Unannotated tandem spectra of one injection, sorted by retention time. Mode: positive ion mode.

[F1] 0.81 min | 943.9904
80.9491:5 164.9200:4 222.1879:8 233.0932:4 337.1050:7 445.1292:4 482.9364:4 538.2922:4 565.9597:5 574.7291:3 627.2431:8 659.1816:5 663.3478:2 663.3807:3 677.9935:3 734.8929:3 789.8543:2 917.2379:3 927.7785:2 941.0015:3 941.6478:3 943.9786:100

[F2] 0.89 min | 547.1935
163.0848:1 233.0810:21 234.0695:2 262.0741:1 283.0560:2 302.0831:2 308.9582:2 321.2520:2 334.0554:1 336.1722:1 336.2357:1 336.9166:1 337.1037:100 338.0002:1 338.0617:7 338.1039:19 339.0582:2 339.1098:3 357.2291:2 367.1348:1 375.2508:1 504.9348:2

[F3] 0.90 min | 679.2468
160.9798:2 178.9745:2 272.0954:2 337.1047:42 338.1090:13 365.0020:1 365.0492:5 365.1369:100 365.2015:1 366.0306:2 366.1431:21 367.0328:2 367.0797:2 367.1129:5 367.8351:1 382.1342:2 407.0599:1 467.1272:1 495.3502:2 498.8650:1 647.0739:3 651.4069:1

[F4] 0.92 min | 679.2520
164.9288:2 234.0936:2 243.1050:2 247.1035:2 261.0142:2 300.9970:1 330.2031:2 337.1031:51 338.1057:15 364.9902:3 365.0336:4 365.1376:100 366.0450:2 366.0711:2 366.1438:27 367.1140:3 367.1437:6 368.0678:2 396.9804:2 507.2374:2 507.3344:2 541.1138:2

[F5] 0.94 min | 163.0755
105.0033:8 105.0260:17 106.0177:12 106.0443:8 163.0733:100

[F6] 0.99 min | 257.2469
83.0891:66 101.0958:74 105.0331:53 117.0923:41 125.0926:39 139.1015:17 163.0746:100 173.1483:26 211.0744:40 215.1291:40 217.0737:25 220.1954:30 225.0690:41 229.0631:17 233.0488:13 239.0881:48 239.1216:38 247.0717:41 249.0228:39 251.0716:63

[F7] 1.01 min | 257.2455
85.0943:22 112.1061:19 121.0687:17 163.0468:10 163.0820:34 201.1606:16 201.1858:18 219.1858:16 229.0628:17 235.0947:12 239.1323:22 242.1525:11 247.0614:16 257.2459:100

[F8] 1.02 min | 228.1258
98.8602:11 103.0723:16 105.0368:23 109.0721:13 112.0456:13 113.1081:6 149.0020:14 149.0592:100 165.0625:17 209.1619:7 209.1898:13 211.0728:26 211.0970:85 220.0847:15 222.0549:16

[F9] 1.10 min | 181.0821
105.0361:100 159.9656:41 177.9638:71

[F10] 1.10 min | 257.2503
105.0244:16 105.0422:15 139.1136:14 143.1087:13 163.0752:17 181.1091:4 183.1687:7 201.1775:16 219.2005:9 223.1507:13 235.0925:12 239.1297:12 242.2240:7 247.0660:9 257.2492:100

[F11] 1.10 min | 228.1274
105.0137:22 133.0989:13 149.0607:100 150.0714:12 209.1547:10 209.1802:10 211.0963:65 212.0635:10

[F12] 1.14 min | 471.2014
163.0774:19 177.8792:4 203.0600:4 229.9223:9 233.0803:47 248.0879:5 260.9344:5 261.0280:16 261.1108:100 262.0814:15 262.1121:11 277.0749:10 337.0798:7 384.9221:5 390.0941:4 435.1078:6

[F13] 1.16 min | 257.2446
105.0341:37 117.0926:16 140.1109:15 143.1006:17 151.9829:12 163.0800:100 182.1677:21 197.0039:12 200.1783:24 201.1792:27 205.0577:16 212.0649:25 215.0081:12 219.2090:16 231.0964:31 235.0924:14 237.1942:17 239.1270:39 240.1326:41 240.1854:13 241.1364:14 245.9966:16

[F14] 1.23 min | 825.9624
191.9543:63 227.9298:48 245.8895:59 263.9075:50 270.9422:66 334.9862:45 337.1071:47 337.9041:100 358.9182:50 390.9505:47 409.0383:52 431.9490:75 469.9366:61 471.9085:80 491.1000:59 532.9614:44 561.9030:63 569.1785:45 690.9968:56 693.8108:85 693.8938:60 693.9572:59

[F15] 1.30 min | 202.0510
87.0296:14 105.0361:23 116.9751:17 155.1095:10 159.0642:16 159.9172:18 167.0367:7 176.9749:19 179.1176:20 185.1210:5 187.0963:13 202.0532:100

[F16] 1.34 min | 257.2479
89.0596:68 105.0318:88 143.1403:49 163.0541:52 163.0754:100 167.1864:46 187.0773:54 201.1808:42 247.0081:38 247.0629:47 251.1337:16

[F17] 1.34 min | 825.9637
228.9287:26 233.0684:15 237.9545:14 248.0319:16 254.9370:13 259.9513:18 294.0022:13 337.9023:14 339.8979:20 358.9830:21 442.9977:16 449.9152:13 451.9689:17 467.8895:13 469.9143:15 471.9097:14 561.8469:22 579.0350:21 694.9738:13 743.0438:16 790.0222:15 825.9651:100

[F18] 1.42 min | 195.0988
95.0785:11 167.0976:8 195.0987:100

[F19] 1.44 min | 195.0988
105.0193:7 177.0565:6 184.9330:6 195.0988:100

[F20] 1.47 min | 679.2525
243.0801:1 243.1056:1 248.9457:1 291.7784:1 335.1574:1 337.1085:56 338.0303:2 338.1112:8 365.0428:2 365.1364:100 365.9058:1 366.0118:2 366.1438:17 367.1414:7 396.9452:2 399.0721:2 400.1465:1 433.1313:1 434.0580:1 644.0800:1 655.0681:1

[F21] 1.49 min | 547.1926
115.9527:1 181.0547:2 227.1296:2 233.0800:24 234.0889:3 262.1015:2 265.0224:1 267.0216:1 311.2436:2 313.0598:1 319.1937:1 325.9993:1 337.1052:100 337.2323:2 338.1050:22 339.0761:2 339.1119:6 340.1081:2 374.1632:2 399.2087:1 538.4724:1 545.1550:1

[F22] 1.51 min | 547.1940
133.9757:1 229.9032:2 232.9669:2 233.0483:4 233.0786:16 234.0856:1 235.0706:1 245.1141:1 261.1021:1 334.1959:1 334.2732:1 337.0382:6 337.1027:100 338.0087:1 338.0609:2 338.1062:27 339.1082:4 342.1732:1 365.1279:2 375.1976:2 378.1241:1 409.0487:1

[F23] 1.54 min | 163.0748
105.0313:28 163.0783:100

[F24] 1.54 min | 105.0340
99.2771:15 105.0352:100

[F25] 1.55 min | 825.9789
183.9094:57 217.0601:49 245.9361:46 264.8815:46 337.0929:44 337.8979:100 365.1382:54 372.2036:46 377.9136:52 469.9332:52 470.8948:43 510.9608:45 529.2747:46 570.0746:43 581.9376:74 582.8036:55 582.9066:44 627.3533:45 673.7641:56 673.9197:53 693.8964:46 693.9556:74

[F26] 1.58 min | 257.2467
105.0389:26 115.0780:44 163.0768:100 178.1600:20 197.0812:27 215.0768:33 220.1687:21 230.2070:11 239.1079:24 247.0446:22

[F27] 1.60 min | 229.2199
105.0342:15 106.0388:18 149.0620:100 150.0584:26 173.0846:11 186.9649:10 202.0393:16 211.0268:15 211.0934:19 219.0733:4 229.2193:30

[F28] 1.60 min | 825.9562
185.9277:13 245.8889:11 245.9248:11 246.8821:10 263.8988:10 265.8880:10 353.8904:10 356.8993:8 365.9591:11 439.1577:10 447.9070:10 449.9141:9 458.1186:10 469.9146:10 567.8546:13 581.8825:10 581.9367:16 582.9323:9 636.2996:11 693.9617:15 755.0031:11 825.9582:100

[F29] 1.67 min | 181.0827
91.0602:78 97.0984:93 106.0316:71 120.9648:100 125.0849:97 131.9758:78 159.9759:75 169.0636:25

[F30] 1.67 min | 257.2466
83.0515:36 89.0573:23 107.0899:22 109.0999:27 115.0756:29 131.1116:13 141.0927:19 163.0772:100 164.0591:19 164.0846:28 179.0128:20 233.0627:15 235.0962:12 239.1067:10 240.1307:10 240.1725:18 251.0222:19 257.2506:67

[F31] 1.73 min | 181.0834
81.0575:13 119.0505:13 131.9821:20 137.0958:14 159.9439:10 181.0832:100

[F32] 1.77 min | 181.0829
97.9681:95 125.0569:100 141.9613:87 159.9555:53 159.9746:57 165.0945:91

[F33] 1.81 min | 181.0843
95.9650:9 111.1115:9 157.9789:8 159.0926:6 159.1418:4 159.9653:48 160.1727:5 167.0242:13 170.9648:12 177.9784:17 181.0812:100

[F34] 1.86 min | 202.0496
85.1037:15 89.0425:5 97.1018:15 109.1103:12 148.9844:18 181.1586:4 182.1659:13 185.1210:15 196.0780:14 202.0474:100

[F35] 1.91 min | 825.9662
229.9132:9 248.9001:12 250.9169:9 264.8712:11 266.8744:9 309.9088:8 337.2263:8 339.1731:9 353.9283:12 365.1332:10 380.8897:11 447.8821:9 462.8790:11 557.9579:9 581.9207:9 582.9377:12 583.9159:9 669.0056:9 693.8988:11 693.9540:13 788.2314:9 825.9769:100

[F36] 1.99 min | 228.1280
100.0675:21 105.0365:15 149.0046:16 149.0382:16 149.0629:100 153.0998:23 181.0250:14 187.1737:23 209.1808:11 210.9863:12 211.1005:12

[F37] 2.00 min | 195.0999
105.0400:9 149.0921:3 195.0999:100

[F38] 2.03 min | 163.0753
91.0832:15 105.0202:16 105.0336:25 106.0327:18 141.9747:10 163.0775:100

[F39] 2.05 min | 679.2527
128.9651:1 158.1497:1 160.9955:1 178.9878:1 337.0160:2 337.1024:53 338.1111:10 339.1136:4 365.1360:100 366.1048:8 366.1391:18 367.1411:3 367.2509:1 399.1785:1 435.0843:1 510.1093:1

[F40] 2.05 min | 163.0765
105.0317:41 163.0732:100

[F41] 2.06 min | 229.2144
149.0106:16 149.0597:100 167.0760:15 168.0764:19 183.1263:17 187.9169:20 210.9627:7 211.0853:41 211.1015:36 212.1105:21 213.1045:21 225.1169:10

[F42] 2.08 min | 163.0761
105.0324:17 163.0741:100

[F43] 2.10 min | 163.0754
105.0292:22 119.0006:8 163.0792:100

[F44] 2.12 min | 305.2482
105.0292:79 187.0336:100 197.0221:21 303.1313:79 303.1936:56

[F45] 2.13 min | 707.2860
217.0808:4 233.0663:5 243.0976:5 255.0650:7 286.0753:6 337.0788:17 337.1077:15 355.1850:6 363.1082:7 365.1322:100 366.0533:6 366.1210:14 366.2619:6 391.2215:10 407.0223:4 407.0626:8 409.0617:7 419.1276:6 421.1047:6 448.0331:9 450.1901:6 480.1067:6

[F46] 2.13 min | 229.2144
97.1076:27 109.1041:19 123.1114:22 130.9813:23 149.0400:23 149.0600:100 149.0897:6 149.1319:17 149.1596:6 149.1899:5 211.0806:16 211.1072:22

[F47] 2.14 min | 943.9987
229.9273:15 319.9315:6 339.0618:10 339.0995:13 363.1827:3 381.0853:9 389.0200:5 416.0974:13 433.0243:8 480.9482:13 489.9032:7 492.8819:4 565.8318:11 595.2563:13 601.0460:11 614.8779:10 682.1260:8 695.0624:5 734.9507:11 790.0018:4 869.9733:15 944.0031:100

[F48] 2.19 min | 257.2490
117.0460:16 163.0500:13 163.0759:100 164.0558:23 164.0815:20 169.0452:21 229.0673:17 230.2045:6 233.1666:36 236.0865:7 239.1126:15 240.1410:26 241.1737:20 241.2220:25 247.0838:63 250.0825:12

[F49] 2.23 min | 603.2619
233.0888:4 234.0872:4 244.1042:6 261.1093:24 262.1143:4 289.1793:7 291.1394:9 307.1614:6 321.1920:9 322.0212:9 327.2436:9 328.9712:6 337.0720:6 337.1109:15 339.2200:8 365.0989:6 365.1452:100 366.1068:13 366.1422:30 391.0905:4 392.0367:8 432.9755:4

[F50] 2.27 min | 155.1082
95.0930:14 99.0794:19 100.9942:22 109.0755:18 109.1040:100 119.0656:19 126.9897:15 146.0341:37

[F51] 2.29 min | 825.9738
185.9609:7 245.9046:8 258.9785:10 264.8750:7 266.8759:8 284.8893:7 311.2035:9 359.8991:9 407.3204:11 467.9046:8 469.8423:9 469.9228:11 471.9185:7 474.1192:8 581.9382:7 582.9286:13 583.9171:7 591.0829:11 595.2701:10 695.9651:7 771.1364:7 825.9625:100

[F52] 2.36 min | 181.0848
116.0002:17 125.9695:19 159.9341:8 159.9762:21 177.9843:19 181.0829:100

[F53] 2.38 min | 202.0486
95.0545:11 97.1017:13 103.0809:21 202.0500:100

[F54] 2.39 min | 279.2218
97.1030:26 118.0440:31 124.0857:25 137.1408:18 179.0996:19 188.0443:30 204.0500:100 205.0045:24 205.1176:17 209.1121:13 220.1786:15 243.1521:18 263.2422:49 275.1472:19

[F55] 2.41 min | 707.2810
261.1209:7 327.2217:4 329.0488:7 337.1025:4 340.1361:4 363.2040:4 364.9914:6 365.0573:5 365.0925:13 365.1359:100 366.0845:6 366.1350:25 370.1687:8 375.2462:5 401.0450:5 423.1254:5 428.0868:5 444.1701:4 454.3073:6 505.2958:5 544.1266:4 661.0779:4

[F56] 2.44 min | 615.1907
186.9889:5 192.1490:4 229.0733:4 248.9062:3 259.0461:6 283.0254:3 301.0433:3 301.0757:12 303.0953:4 303.1283:3 311.1741:3 316.0968:2 336.9466:3 337.0009:4 337.0510:5 337.1020:100 338.1073:13 349.0613:3 353.1950:4 365.1250:3 434.2061:4 561.3454:3

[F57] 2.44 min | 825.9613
245.8451:11 247.8889:16 248.8947:11 285.0473:11 336.8914:16 337.0935:12 337.8517:12 338.1112:12 355.9123:16 375.9256:12 425.1589:11 429.9389:12 449.9102:15 467.9213:11 470.8992:12 475.1945:13 511.1736:12 545.9653:11 581.7921:11 691.0325:11 696.9525:11 825.9706:100

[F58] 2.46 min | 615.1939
135.1733:2 146.9737:3 161.0143:3 207.1488:2 285.0290:3 301.0327:2 301.0760:15 302.0430:2 302.0742:2 303.1850:2 303.9466:2 337.0026:4 337.1055:100 337.1602:3 337.2043:2 338.0354:2 338.1071:16 365.1408:3 389.0924:2 553.2192:2 599.2539:3 613.2913:2

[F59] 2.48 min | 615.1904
217.9677:6 270.1042:5 270.9896:6 273.0764:5 275.1187:6 283.2493:4 300.9652:4 301.0741:11 305.1311:4 335.0753:5 337.1061:100 338.1061:12 386.8428:4 397.0418:4 405.0251:3 441.1237:5 448.9974:4 496.9644:9 582.1733:4 601.1328:3 613.0986:6 613.3603:4

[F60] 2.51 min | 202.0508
97.9924:15 126.0990:23 155.1032:11 179.0047:14 183.1744:8 185.0479:15 202.0496:100

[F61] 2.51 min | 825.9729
195.0777:13 229.9099:12 243.8834:14 245.8514:19 247.0809:14 251.9381:12 268.8790:17 300.2072:13 365.1292:23 371.0204:13 403.1157:16 419.8691:15 445.9128:13 449.9232:17 475.4796:12 482.8846:14 531.1575:16 532.9779:12 694.9564:15 695.9813:21 750.0690:22 825.9677:100

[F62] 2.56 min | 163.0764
105.0347:62 138.9881:6 163.0777:100

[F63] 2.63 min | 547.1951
233.0795:15 234.0810:3 248.0611:1 249.0232:1 253.1368:1 320.2105:1 337.0200:4 337.1041:100 338.0600:2 338.1108:18 339.1065:2 424.1159:1

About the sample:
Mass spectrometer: maXis
Run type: blank
Method: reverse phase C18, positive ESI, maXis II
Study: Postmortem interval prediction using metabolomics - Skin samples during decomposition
